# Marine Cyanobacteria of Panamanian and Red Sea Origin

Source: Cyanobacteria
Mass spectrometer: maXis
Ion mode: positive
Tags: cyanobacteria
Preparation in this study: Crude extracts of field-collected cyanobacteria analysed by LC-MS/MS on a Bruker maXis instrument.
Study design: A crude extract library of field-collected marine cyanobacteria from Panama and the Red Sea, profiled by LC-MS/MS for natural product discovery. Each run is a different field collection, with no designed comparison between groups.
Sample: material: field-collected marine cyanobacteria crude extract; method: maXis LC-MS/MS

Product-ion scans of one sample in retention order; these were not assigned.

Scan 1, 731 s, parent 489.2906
Product m/z,Intensity
90.925,630
140.066,564
166.084,611
174.096,573
245.118,411
453.313,2073
454.315,879
455.309,859
461.265,774
462.272,439
487.350,965
489.287,10000

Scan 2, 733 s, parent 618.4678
Product m/z,Intensity
123.097,745
124.131,590
131.087,610
132.076,641
140.050,900
159.119,651
169.094,641
179.068,579
222.088,631
228.138,786
255.117,590
292.160,869
294.194,569
320.144,1624
321.150,941
335.195,631
358.216,745
372.241,1552
373.239,983
390.193,600
390.244,10000
391.247,3640
392.245,1334
393.240,755
394.232,786
447.275,858
559.398,765
565.272,651
566.288,786
567.272,620
587.261,1075
588.261,610
600.567,1272
601.564,662
615.451,714
616.443,1044

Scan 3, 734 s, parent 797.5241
Product m/z,Intensity
122.099,1031
224.155,702
241.085,688
274.134,817
277.104,989
287.088,645
297.102,717
305.095,859
305.170,1060
311.262,1304
323.107,1676
323.150,745
324.116,717
341.120,1719
362.156,1017
453.243,1276
495.289,2106
496.407,645
497.313,1204
497.416,888
500.797,917
509.302,688
513.244,717
519.357,888
533.345,1461
543.292,2163
545.289,1017
566.367,802
597.353,645
653.416,831
698.456,731
793.506,931
794.533,845
795.145,945
795.450,1433
797.516,10000

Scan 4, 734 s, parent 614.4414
Product m/z,Intensity
109.101,486
115.114,365
137.175,365
149.060,341
165.163,452
173.140,388
175.152,376
199.148,504
219.209,428
221.046,359
239.059,457
256.135,486
285.703,353
302.143,504
311.260,961
320.153,504
325.931,370
351.177,562
356.128,376
358.220,845
360.230,875
371.220,434
372.167,394
390.189,706
390.245,2520
391.252,481
407.287,341
476.249,347
502.312,2032
503.310,724
504.317,440
597.444,556
611.467,515
612.166,376
612.647,376
614.436,10000

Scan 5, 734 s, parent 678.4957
Product m/z,Intensity
140.052,1559
173.063,786
197.033,1039
206.766,728
212.111,820
228.136,2585
229.117,1362
229.144,854
230.157,889
246.147,1571
247.132,1005
256.132,2217
274.142,2830
292.157,1720
302.139,1097
320.149,10000
321.154,1825
338.155,843
347.248,739
372.235,981
376.211,1975
377.215,1213
394.218,1998
395.224,901
425.061,1201
427.064,1616
432.271,924
488.347,912
506.350,5059
507.348,1501
508.360,774
519.368,1652
634.307,970
675.477,1097
676.334,1051
676.460,1675

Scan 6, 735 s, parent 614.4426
Product m/z,Intensity
107.926,163
135.122,249
140.051,207
147.119,218
149.067,174
188.110,168
212.102,163
219.105,163
221.045,257
223.124,174
226.161,210
296.144,161
303.236,171
316.114,200
320.150,168
330.345,161
360.236,332
361.239,184
372.175,174
372.242,155
376.221,244
390.188,1091
390.246,992
391.189,303
426.297,174
428.248,319
429.238,189
446.251,161
502.313,2195
503.315,754
504.326,163
611.540,174
612.440,210
612.495,197
612.640,192
614.439,10000

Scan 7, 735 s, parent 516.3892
Product m/z,Intensity
97.018,569
99.024,518
109.069,425
117.096,501
124.087,416
133.064,850
134.095,374
137.043,518
140.054,688
141.068,476
143.088,467
151.114,450
152.056,399
153.056,1181
166.071,646
180.093,374
181.049,2625
182.048,552
199.058,1826
202.126,535
252.150,493
255.123,2302
256.127,646
257.751,391
293.804,518
296.111,391
311.186,374
312.195,408
316.836,561
319.003,535
367.250,739
407.240,2625
408.239,1181
513.390,1300
514.407,569
516.386,10000

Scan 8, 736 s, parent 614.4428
Product m/z,Intensity
52.062,60
109.104,175
147.111,113
151.045,63
161.128,69
161.148,69
185.140,64
191.177,62
217.194,92
268.108,67
316.115,240
329.828,63
334.123,100
360.236,370
361.238,106
372.183,257
390.187,1108
390.249,400
391.194,188
391.260,93
392.195,84
393.351,63
428.243,171
446.256,98
447.254,153
470.249,64
474.331,62
502.314,2195
503.317,801
504.318,156
505.328,80
535.268,85
558.374,117
601.574,74
612.633,85
614.439,10000

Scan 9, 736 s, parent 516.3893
Product m/z,Intensity
91.053,272
107.085,381
109.062,337
115.052,418
140.050,875
141.074,234
152.052,440
153.055,255
157.103,239
159.111,375
166.067,234
166.090,337
169.102,321
176.050,239
178.068,217
180.082,451
181.050,756
195.105,353
199.058,614
200.064,239
218.098,326
255.120,435
295.112,875
295.238,451
363.325,250
372.239,375
407.239,989
468.460,326
475.351,342
498.368,505
498.409,538
510.217,223
513.394,782
514.405,745
514.500,234
516.387,10000

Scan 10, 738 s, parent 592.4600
Product m/z,Intensity
121.065,2367
134.102,754
135.079,1053
147.124,1261
150.089,1196
169.097,1053
174.128,1755
175.106,2561
175.131,845
176.142,585
177.127,1652
202.122,3120
203.120,871
204.137,5811
205.143,1833
220.133,637
232.137,1171
258.113,1014
267.852,871
276.123,10000
277.131,1937
294.133,2979
295.130,910
296.141,1196
304.283,754
320.240,572
350.196,6099
351.196,1118
352.198,663
356.078,715
495.344,728
561.246,663
589.427,1859
590.400,1132
590.444,715
590.484,1093

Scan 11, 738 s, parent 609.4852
Product m/z,Intensity
50.964,1350
121.067,1442
135.081,1259
140.047,1305
147.120,2700
153.058,1327
174.128,2014
175.131,4119
190.120,1693
202.124,2036
203.235,1418
204.138,7368
205.147,1305
215.180,1808
232.134,1305
249.122,1556
257.059,1465
266.142,1350
276.123,9087
294.131,6797
295.141,2700
350.195,7119
350.253,1442
351.196,4050
355.179,2036
372.177,1396
390.188,4829
406.258,1556
428.241,1578
463.331,1670
468.766,1373
482.221,1373
502.313,10000
569.277,1876
606.451,1465
607.404,2769

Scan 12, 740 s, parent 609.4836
Product m/z,Intensity
107.087,1799
135.075,2449
147.116,1681
161.056,1799
163.076,1947
173.128,1416
177.134,1504
202.125,2686
204.138,7671
205.144,2095
229.192,3865
253.067,1387
259.251,1799
272.090,1799
276.123,5278
277.130,1770
294.135,7197
350.197,4365
351.205,2065
358.228,1711
390.198,3391
393.346,2006
406.262,3481
463.326,2301
495.316,1976
502.311,10000
502.882,1770
531.239,2301
533.299,1711
559.227,2330
603.341,2566
606.292,1564
606.408,1652
607.413,2832
607.451,4336
607.540,2035

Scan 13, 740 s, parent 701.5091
Product m/z,Intensity
175.147,531
183.078,422
188.056,878
228.149,510
256.132,1055
274.117,640
274.143,1449
284.988,428
292.154,524
302.133,1122
307.204,497
320.147,1245
336.166,497
347.192,721
375.183,578
376.177,490
376.230,476
388.218,565
390.238,442
415.266,476
432.245,476
459.319,2347
460.313,646
477.257,442
487.317,816
488.294,898
528.328,830
588.340,476
589.380,2102
640.456,768
642.439,517
698.493,476
699.426,524
699.482,442
699.519,571
701.506,10000

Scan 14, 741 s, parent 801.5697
Product m/z,Intensity
108.085,745
178.114,677
184.074,768
191.081,654
199.144,528
209.101,688
213.090,1479
219.103,1113
241.097,688
243.105,539
287.097,723
311.114,528
315.093,1697
318.116,734
333.106,562
346.160,608
352.109,596
438.238,1032
527.336,2075
547.266,1801
565.271,723
604.255,688
631.437,688
633.371,860
635.387,573
669.420,562
687.403,654
711.444,665
724.504,608
741.534,516
745.486,1354
746.496,596
753.491,837
797.524,528
799.542,1158
801.568,10000

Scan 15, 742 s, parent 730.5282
Product m/z,Intensity
105.069,1904
149.096,1201
153.055,1139
185.137,1180
217.157,1242
233.079,1781
235.100,1987
279.086,4121
281.093,1221
297.097,5547
305.169,1677
365.189,1305
373.244,1324
379.205,1428
391.286,1160
392.305,1324
410.231,1656
431.201,1698
449.207,3167
468.219,1180
506.270,2527
509.233,1428
534.701,1407
541.367,1470
561.338,5571
562.336,1511
618.398,4307
621.360,2443
673.466,7329
674.472,3230
675.482,1305
726.500,1490
727.500,1449
728.499,2754
728.602,1324
730.522,10000

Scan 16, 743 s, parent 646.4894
Product m/z,Intensity
93.072,398
99.028,265
105.068,486
107.086,267
121.101,387
137.042,464
139.055,320
140.053,613
141.033,271
143.084,366
145.100,335
152.054,311
157.100,344
159.114,298
163.113,341
178.069,366
180.085,271
185.133,278
191.087,280
218.109,278
340.215,328
356.206,361
358.220,1637
359.226,464
372.236,2515
373.241,1140
374.231,451
388.230,1020
390.247,10000
391.250,3086
392.247,923
535.324,320
628.473,884
629.477,457
644.469,390
646.487,3584

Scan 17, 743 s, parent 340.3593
Product m/z,Intensity
116.103,404
172.170,911
183.103,535
321.313,376
338.345,1108
340.357,10000

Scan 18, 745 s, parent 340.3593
Product m/z,Intensity
158.164,568
173.100,632
321.311,357
338.338,1182
340.357,10000

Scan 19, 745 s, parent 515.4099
Product m/z,Intensity
140.053,427
193.120,7549
194.125,404
195.127,352
232.140,584
237.110,4045
238.116,1064
359.314,450
419.878,435
420.224,397
471.305,450
472.420,524
512.339,315
513.394,292
513.408,704
515.409,10000

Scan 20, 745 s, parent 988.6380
Product m/z,Intensity
169.033,665
244.186,665
335.155,496
348.159,733
357.127,507
358.146,665
375.141,518
377.150,462
384.179,575
386.191,530
388.175,451
393.143,992
404.210,710
414.179,474
430.189,970
432.191,518
432.221,598
442.263,462
450.212,721
453.165,474
476.244,688
519.367,462
629.310,1218
629.818,496
653.353,756
684.491,665
867.563,451
927.623,496
928.608,1331
929.613,1105
931.603,474
984.694,699
985.635,2323
985.768,947
986.617,3574
988.632,10000

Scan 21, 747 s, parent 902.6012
Product m/z,Intensity
218.089,640
267.095,837
285.112,1035
303.125,946
309.132,877
313.104,709
322.129,630
331.117,1852
332.185,749
342.178,808
349.129,1448
350.134,1133
358.165,739
359.173,630
367.137,1428
405.184,660
406.191,906
423.200,1094
432.196,680
461.299,837
462.239,897
462.286,690
623.289,1172
730.454,709
785.516,650
791.460,630
794.434,798
839.580,2168
840.573,1350
842.560,1261
843.600,1172
845.534,1113
898.619,690
899.592,4404
900.594,4551
902.597,10000

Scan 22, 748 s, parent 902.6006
Product m/z,Intensity
217.078,668
275.127,676
285.116,726
303.122,2112
309.138,626
313.103,893
322.138,985
331.114,1202
332.137,952
342.166,1194
349.126,3813
350.138,1135
360.184,952
367.140,901
377.195,985
388.182,643
404.185,634
405.194,818
406.182,1311
479.264,676
562.326,643
670.430,709
785.511,618
786.516,910
790.482,818
839.573,2203
840.572,1527
841.553,835
841.595,868
842.569,1210
843.574,1194
845.534,1411
846.549,676
899.599,4583
900.592,4316
902.596,10000

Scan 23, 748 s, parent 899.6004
Product m/z,Intensity
244.211,1377
246.148,1483
291.178,1293
303.122,1504
331.113,3284
332.184,1610
342.172,1313
349.133,3623
370.166,1589
388.176,1356
390.228,1293
405.181,1674
406.184,1610
407.193,1653
421.198,1547
422.207,2246
549.247,1864
605.277,2183
623.288,1589
726.496,1377
727.444,2267
733.495,1334
787.473,1420
789.457,1440
790.475,1334
839.582,2732
840.586,1780
841.567,2076
842.574,3135
843.584,2839
845.547,3728
895.584,2310
896.609,1716
897.574,1780
897.627,2352
899.595,10000

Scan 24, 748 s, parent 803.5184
Product m/z,Intensity
109.103,890
203.160,975
269.204,2006
276.094,876
291.085,1045
293.106,2034
293.168,819
309.093,1045
311.110,2119
335.216,1201
336.221,777
351.105,720
368.285,890
374.160,706
487.251,1483
497.316,1172
499.130,890
515.243,805
520.288,1187
523.245,720
527.327,1342
528.336,1088
535.271,1554
547.269,3108
548.269,1681
564.269,3982
565.282,1921
566.281,1116
567.270,1003
633.363,720
636.281,876
745.478,720
747.489,1060
800.559,1229
801.558,2231
803.512,10000

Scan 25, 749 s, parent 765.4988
Product m/z,Intensity
175.143,275
233.161,246
236.150,438
260.196,339
281.145,286
300.069,362
305.140,380
311.261,479
332.009,356
359.243,380
421.255,257
435.287,485
464.457,380
476.255,310
482.370,479
493.269,321
500.397,508
502.398,269
539.257,263
550.278,286
567.295,5010
567.451,362
568.300,2104
569.301,362
570.302,240
576.304,409
600.398,345
680.279,234
705.533,503
706.538,333
761.508,362
762.521,672
763.499,643
763.538,292
765.496,10000

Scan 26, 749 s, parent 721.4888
Product m/z,Intensity
100.004,671
160.083,740
166.066,682
202.134,682
219.062,1272
221.081,2347
267.087,2219
268.084,1110
285.096,1295
348.139,959
349.159,913
354.241,867
359.228,682
366.151,936
374.236,844
389.231,775
390.244,2104
391.251,833
392.244,775
429.061,740
472.442,705
478.278,705
535.270,1318
549.342,1387
607.339,1642
608.352,890
609.352,901
611.398,844
644.427,693
661.466,983
717.528,1202
718.474,728
719.368,693
719.470,6924
719.532,1272
721.486,10000

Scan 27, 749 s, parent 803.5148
Product m/z,Intensity
146.117,1109
169.053,1024
186.124,1066
201.168,655
203.157,1172
224.111,634
233.132,676
237.111,792
258.144,644
273.068,803
275.086,760
293.170,781
309.095,792
311.119,1119
321.177,644
335.220,1193
350.268,655
367.168,697
375.176,929
396.036,623
409.237,687
487.249,623
515.240,940
516.240,687
527.332,929
547.270,1869
548.279,1542
564.273,1796
565.280,1700
566.283,750
745.485,972
746.492,676
799.530,729
799.652,665
801.556,2418
803.509,10000

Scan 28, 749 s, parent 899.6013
Product m/z,Intensity
230.117,1298
294.988,1298
303.120,2260
313.106,1569
314.175,2448
326.171,1862
331.113,2930
332.183,1569
349.130,3389
360.176,1465
363.157,1298
370.157,1213
371.257,1276
388.181,2072
393.211,1444
406.185,2637
421.257,1486
423.201,1632
559.231,1799
572.395,1318
605.274,1465
606.275,2072
730.436,1569
767.523,1589
782.549,1967
785.500,1401
839.590,2595
840.562,1841
842.573,7573
843.582,2656
845.541,2008
895.576,1276
896.598,1653
897.438,1465
897.624,4268
899.600,10000

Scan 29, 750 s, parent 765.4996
Product m/z,Intensity
140.052,193
184.067,261
289.146,161
421.240,250
422.244,185
449.273,209
476.250,172
477.261,191
479.251,181
494.260,381
500.393,159
502.402,267
541.774,183
566.290,224
567.297,7754
568.298,4297
569.301,409
762.523,159
763.509,204
763.731,159
765.495,10000

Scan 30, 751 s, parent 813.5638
Product m/z,Intensity
226.125,813
230.990,970
232.137,828
247.204,1298
249.013,799
258.122,828
259.091,1198
277.097,1155
277.154,1084
305.098,1783
305.146,728
316.284,856
349.180,742
374.233,856
382.223,813
398.198,770
435.063,913
445.256,1327
475.290,870
498.939,1041
539.257,1470
601.421,1113
602.415,728
625.398,642
642.421,1013
647.363,842
702.427,813
704.426,699
705.440,1683
753.536,898
754.537,1526
755.552,956
810.676,956
811.447,742
811.603,927
813.559,10000

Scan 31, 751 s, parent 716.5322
Product m/z,Intensity
131.091,1528
139.057,1367
141.065,1663
145.061,2333
147.080,1421
157.106,1367
181.089,1582
188.109,1448
192.078,1849
221.079,2681
223.207,1582
247.061,2306
258.145,1609
265.072,2252
267.090,4692
348.143,1984
354.248,2064
358.216,2172
359.212,2360
372.234,4316
373.236,1903
373.276,1528
390.246,7344
391.249,2761
424.265,1313
430.380,2172
438.213,2225
512.512,1528
520.213,1582
600.598,1582
607.343,1984
663.408,1448
712.602,2440
713.508,2145
714.519,3513
716.525,10000

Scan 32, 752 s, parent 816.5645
Product m/z,Intensity
231.100,1353
235.089,920
259.094,1023
265.108,1057
277.104,1421
281.101,1080
283.116,1545
287.092,1398
305.099,3398
323.113,10000
324.115,2783
333.169,1034
361.166,1182
379.180,977
445.252,1068
453.249,1034
535.246,966
539.276,1398
601.411,1273
647.377,2693
676.512,955
681.840,1068
701.469,1307
703.425,1716
706.545,1080
707.390,1000
753.537,1387
754.536,1000
756.534,2615
759.497,4717
760.505,1318
761.519,1091
813.490,966
813.559,6816
814.558,5215
816.560,10000

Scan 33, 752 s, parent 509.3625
Product m/z,Intensity
262.252,611
270.112,814
271.164,597
280.265,719
285.117,1154
381.187,516
397.235,1099
398.229,732
399.254,597
469.326,1316
470.325,583
490.466,2469
507.246,1208
507.314,583
507.405,597
507.457,936
509.359,10000

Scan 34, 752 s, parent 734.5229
Product m/z,Intensity
94.077,648
128.105,491
149.132,636
177.129,659
207.115,703
224.106,1049
266.129,636
277.099,491
285.149,636
320.153,547
323.114,748
325.273,1172
345.214,536
348.193,659
383.204,491
390.230,580
404.244,591
435.256,670
468.255,491
493.330,726
509.306,1908
510.266,681
510.307,625
521.360,491
534.464,591
548.386,826
562.345,737
621.363,547
622.395,1227
623.419,859
673.477,614
731.515,1016
731.587,502
732.236,837
732.502,692
734.518,10000

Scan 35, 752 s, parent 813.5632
Product m/z,Intensity
146.114,1259
259.143,1098
305.099,2460
316.149,1142
323.115,2957
334.167,1420
344.150,1537
362.155,995
390.238,1127
453.238,1025
489.291,1273
539.268,1566
565.374,1332
592.336,952
601.417,1449
641.411,952
642.396,1069
644.404,1054
647.378,1859
701.420,1346
702.425,1434
703.425,1757
704.436,1039
707.386,1230
732.554,1025
734.559,1142
753.536,3030
754.539,1654
755.536,1405
756.539,4246
757.531,1025
758.540,1434
759.505,2255
811.520,1713
811.617,1464
813.558,10000

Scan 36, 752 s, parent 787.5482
Product m/z,Intensity
146.116,461
305.150,1240
306.152,1014
417.301,594
433.314,635
435.284,717
441.288,697
447.285,789
448.310,399
485.337,666
504.083,594
546.371,594
547.413,625
561.429,584
565.411,420
593.413,420
604.410,502
615.386,799
619.313,564
631.472,502
705.531,912
727.519,2593
728.525,840
729.522,656
732.553,512
783.256,594
784.505,451
784.621,389
785.169,471
785.436,451
785.490,646
785.537,942
787.540,10000

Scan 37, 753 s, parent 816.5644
Product m/z,Intensity
213.092,892
259.093,2522
277.107,1703
277.152,818
281.101,772
283.117,1044
287.092,2015
305.102,5630
306.100,1058
316.158,812
323.111,6333
324.118,984
333.161,991
360.160,752
361.163,931
362.161,1431
379.175,1564
539.264,1078
644.418,858
647.375,984
699.481,1151
700.474,845
701.450,931
703.442,759
704.433,892
707.400,998
753.531,872
754.530,778
756.539,1483
757.542,1098
759.497,4019
760.504,1304
761.516,1031
813.563,3521
814.556,5942
816.556,10000

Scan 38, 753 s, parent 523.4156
Product m/z,Intensity
91.055,469
105.068,356
152.054,517
155.130,526
157.073,461
185.117,323
218.240,461
250.251,356
262.253,647
299.235,453
325.215,526
357.203,493
475.341,331
504.477,889
520.429,461
521.430,671
523.410,10000

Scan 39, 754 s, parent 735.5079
Product m/z,Intensity
125.045,573
149.056,485
165.131,423
188.055,529
203.156,379
213.098,520
224.109,388
231.099,379
294.144,485
323.122,406
325.275,926
348.176,882
364.175,626
390.243,662
424.244,441
429.073,723
451.288,511
467.261,1860
468.279,591
474.380,820
492.329,582
509.308,3501
510.314,688
521.299,450
559.248,423
561.326,503
563.363,353
569.319,379
622.394,670
702.581,529
731.420,600
731.489,450
732.564,741
733.481,1587
733.531,2505
735.500,10000

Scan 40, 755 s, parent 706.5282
Product m/z,Intensity
140.055,810
152.071,696
260.129,568
262.150,500
280.154,659
288.122,621
306.134,1431
324.144,1265
326.162,522
327.153,628
334.127,643
352.143,803
354.242,734
355.260,613
358.215,545
370.148,1597
371.153,870
377.241,492
390.257,515
407.248,454
418.254,712
436.259,560
437.263,681
438.285,1060
455.050,492
464.267,643
482.272,2090
483.277,704
548.385,454
594.402,3059
595.412,621
644.831,485
702.511,1589
703.426,545
703.509,1530
706.525,10000
